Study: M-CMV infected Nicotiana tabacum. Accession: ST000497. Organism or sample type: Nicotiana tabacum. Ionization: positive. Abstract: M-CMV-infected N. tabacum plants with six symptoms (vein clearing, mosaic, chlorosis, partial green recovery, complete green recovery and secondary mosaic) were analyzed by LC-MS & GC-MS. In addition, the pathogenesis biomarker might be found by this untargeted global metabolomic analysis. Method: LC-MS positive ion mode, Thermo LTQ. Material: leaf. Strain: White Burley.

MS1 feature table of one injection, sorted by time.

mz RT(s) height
565.2 299 1.1e4
605.4 299 1.1e4
235.1 300 2.9e4
299.4 300 1.8e4
327.1 300 1.5e4
194.5 300 1.3e4
183.2 300 6.1e4
617.5 300 2.8e4
179.3 300 1.7e4
91.0 301 3.3e4
930.7 301 3.1e4
525.5 301 2.9e4
322.2 301 2.6e4
461.5 301 1.9e4
612.3 301 1.9e4
123.0 301 1.8e4
823.0 301 1.7e4
653.9 301 1.5e4
536.2 301 1.4e4
627.9 301 1.3e4
865.8 301 1.3e4
417.4 301 1.1e4
414.4 301 1.1e4
429.1 301 1.0e4
954.6 301 1.0e4
992.1 301 3.8e4
237.2 301 1.5e4
675.7 301 1.2e4
272.4 302 3.9e4
266.2 302 2.6e4
810.3 302 2.2e4
816.7 302 1.8e4
875.2 302 1.2e4
698.1 302 1.2e4
244.2 302 3.9e4
340.3 302 3.8e4
698.7 302 2.2e4
273.3 302 1.6e4
656.7 302 1.3e4
826.6 302 1.2e4
